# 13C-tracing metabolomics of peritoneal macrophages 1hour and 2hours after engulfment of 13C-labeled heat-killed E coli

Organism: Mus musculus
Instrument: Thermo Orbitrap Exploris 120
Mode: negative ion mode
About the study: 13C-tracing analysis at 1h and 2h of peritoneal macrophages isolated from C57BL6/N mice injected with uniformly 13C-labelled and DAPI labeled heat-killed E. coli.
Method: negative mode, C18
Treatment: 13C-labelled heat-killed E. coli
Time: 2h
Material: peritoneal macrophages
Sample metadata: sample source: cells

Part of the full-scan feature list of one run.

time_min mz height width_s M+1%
3.70 534.354 1.6e5 10 -
3.70 717.527 1.4e5 5 -
3.70 734.615 1.1e5 8 -
3.70 539.327 9.9e4 3 -
3.70 863.564 9.8e4 3 -
3.70 101.024 3.1e5 7 -
3.70 866.591 2.5e5 3 45
3.70 686.471 2.4e5 1 59
3.70 825.580 1.6e5 4 -
3.70 306.197 1.6e5 4 -
3.70 366.217 1.0e5 3 -
3.70 597.369 9.8e4 6 -
3.70 311.117 8.9e4 2 -
3.70 85.171 8.6e4 2 -
3.70 461.349 7.6e4 3 -
3.71 88.004 5.7e5 2 -
3.71 241.073 3.7e5 5 -
3.71 128.010 3.1e5 7 -
3.71 94.981 3.0e5 2 -
3.71 826.561 2.3e5 4 53
3.71 747.566 2.3e5 3 44
3.71 736.622 2.2e5 5 -
3.71 699.478 2.2e5 2 105
3.71 132.954 2.1e5 6 -
3.71 375.070 2.1e5 3 -
3.71 739.632 1.9e5 2 -
3.71 685.464 1.8e5 1 -
3.71 160.937 1.8e5 2 -
3.71 407.266 1.7e5 9 -
3.71 681.553 1.6e5 3 -
3.71 367.216 1.5e5 4 -
3.71 774.544 1.4e5 3 -
3.71 792.554 1.4e5 6 -
3.71 248.582 1.3e5 3 -
3.71 467.232 1.3e5 2 -
3.71 711.478 1.3e5 2 80
3.71 371.138 1.2e5 4 -
3.71 611.329 1.2e5 4 -
3.71 778.575 1.1e5 2 -
3.71 465.307 1.1e5 3 -
3.71 580.360 1.1e5 7 -
3.71 551.363 1.1e5 3 -
3.71 337.018 1.0e5 3 -
3.71 516.391 9.2e4 4 -
3.71 612.387 9.1e4 4 -
3.71 819.616 8.3e4 2 -
3.71 701.594 6.7e5 8 59
3.71 467.287 6.1e5 9 24
3.71 118.933 5.3e5 28 -
3.71 812.546 5.1e5 2 44
3.71 740.636 4.8e5 6 -
3.71 700.529 4.6e5 4 41
3.71 232.925 4.4e5 1 -
3.71 748.530 4.3e5 6 -
3.71 128.035 4.0e5 3 -
3.71 846.622 3.8e5 2 44
3.71 425.186 3.8e5 9 -
3.71 329.288 3.6e5 4 -
3.71 885.550 3.5e5 2 59
3.71 365.164 3.3e5 7 -
3.71 726.545 3.2e5 4 -
3.71 716.524 3.1e5 5 -
3.71 772.529 3.0e5 5 57
3.71 172.958 2.9e5 1 -
3.71 852.612 2.6e5 3 45
3.71 728.560 2.4e5 5 59
3.71 673.463 2.3e5 2 104
3.71 680.471 2.2e5 2 88
3.71 819.497 2.2e5 2 -
3.71 121.030 2.1e5 5 -
3.71 200.986 2.0e5 2 -
3.71 712.988 1.8e5 2 -
3.71 898.491 1.7e5 6 -
3.71 874.490 1.7e5 4 -
3.71 735.619 1.7e5 4 -
3.71 821.628 1.6e5 2 -
3.71 353.032 1.6e5 3 -
3.71 831.461 1.5e5 1 123
3.71 866.464 1.4e5 9 -
3.71 824.498 1.4e5 2 -
3.71 832.607 1.3e5 3 -
3.71 783.901 1.3e5 2 123
3.71 123.984 1.3e5 2 -
3.71 744.554 1.2e5 5 -
3.71 861.549 1.2e5 2 -
3.71 378.294 1.2e5 4 -
3.71 806.584 1.2e5 4 -
3.71 159.066 1.2e5 9 -
3.71 288.073 1.2e5 4 -
3.71 767.520 1.1e5 6 -
3.71 677.449 1.1e5 2 -
3.71 215.092 1.1e5 2 -
3.71 647.466 1.1e5 2 -
3.71 687.980 1.1e5 1 -
3.71 173.046 1.0e5 5 -
3.71 812.582 9.4e4 2 -
3.71 723.980 8.8e4 2 -
3.71 227.041 8.3e4 2 -
3.71 171.048 8.3e4 6 -
3.72 165.019 6.6e5 2 -
3.72 103.040 6.3e5 2 -
3.72 130.957 5.7e5 6 -
3.72 834.529 5.1e5 2 43
3.72 760.513 4.9e5 2 40
3.72 871.691 4.3e5 3 66
3.72 287.994 4.2e5 4 -
3.72 836.545 3.9e5 2 57
3.72 75.009 3.7e5 2 -
3.72 341.109 3.2e5 2 -
3.72 417.341 3.0e5 6 27
3.72 737.625 2.8e5 7 -
3.72 480.310 2.5e5 3 28
3.72 816.575 2.4e5 2 38
3.72 72.993 2.3e5 5 -
3.72 868.607 2.2e5 3 -
3.72 263.950 2.2e5 3 -
3.72 470.152 2.0e5 2 -
3.72 401.130 2.0e5 2 -
3.72 782.498 1.7e5 2 -
3.72 724.528 1.7e5 5 54
3.72 762.529 1.7e5 2 -
3.72 459.045 1.7e5 2 -
3.72 763.532 1.5e5 2 -
3.72 820.607 1.4e5 2 -
3.72 734.498 1.3e5 2 -
3.72 558.333 1.3e5 4 -
3.72 201.077 1.2e5 2 -
3.72 313.114 1.2e5 3 -
3.72 844.606 1.2e5 4 -
3.72 795.496 1.2e5 2 -
3.72 237.098 1.2e5 2 -
3.72 156.001 1.1e5 2 -
3.72 231.087 1.0e5 4 -
3.72 281.129 1.0e5 5 -
3.72 241.217 9.6e4 13 -
3.72 837.484 9.5e4 3 -
3.72 265.947 8.4e4 3 -
3.72 125.899 8.0e4 5 -
3.72 259.119 7.3e4 1 -
3.72 840.576 6.6e5 3 52
3.72 160.936 3.5e5 2 -
3.72 843.988 2.1e5 1 88
3.72 208.935 2.1e5 3 -
3.72 857.676 2.1e5 3 53
3.72 161.046 2.0e5 2 -
3.72 804.612 2.0e5 2 -
3.72 547.422 2.0e5 9 45
3.72 773.634 1.9e5 7 -
3.72 826.597 1.9e5 3 79
3.72 239.094 1.8e5 4 -
3.72 792.577 1.5e5 3 56
3.72 161.914 1.4e5 4 -
3.72 818.592 1.4e5 2 -
3.72 331.284 1.4e5 5 -
3.72 403.325 1.3e5 5 -
3.72 845.675 1.3e5 2 -
3.72 435.044 1.2e5 1 -
3.72 97.328 1.2e5 9 -
3.72 207.106 1.1e5 5 -
3.72 203.092 9.6e4 4 -
3.72 210.931 9.6e4 2 -
3.73 579.358 3.0e5 6 -
3.73 687.579 2.7e5 4 55
3.73 449.295 2.3e5 8 -
3.73 617.483 2.3e5 3 53
3.73 166.994 2.2e5 19 -
3.73 958.518 1.9e5 2 89
3.73 361.278 1.8e5 6 -
3.73 299.044 1.6e5 6 -
3.73 96.922 1.6e5 4 -
3.73 145.051 1.4e5 4 -
3.73 411.170 1.3e5 6 -
3.73 150.887 1.3e5 2 -
3.73 100.934 2.8e5 2 -
3.73 173.082 2.2e5 3 -
3.73 152.884 1.6e5 2 -
3.74 187.098 3.6e5 3 -
3.74 144.923 1.2e5 2 -
3.74 514.962 1.1e5 2 -
3.74 945.510 8.6e4 2 -
3.74 119.947 1.1e5 3 -
3.74 284.775 8.5e4 2 -
3.74 268.801 3.5e5 2 -
3.74 122.072 3.1e5 3 -
3.74 270.798 2.3e5 4 -
3.74 115.921 1.5e5 2 -
3.74 257.819 1.5e5 1 -
3.74 255.822 1.3e5 1 -
3.74 210.842 1.2e5 3 -
3.74 102.957 1.1e5 4 -
3.74 272.794 1.1e5 5 -
3.74 162.842 1.0e5 2 -
3.74 386.715 8.2e4 1 -
3.74 212.839 7.6e4 2 -
3.74 112.999 7.1e4 67 -
3.75 238.912 3.8e5 1 -
3.75 156.991 2.5e5 2 -
3.75 266.804 2.1e5 2 -
3.75 343.995 1.7e5 2 -
3.75 162.931 1.4e5 2 -
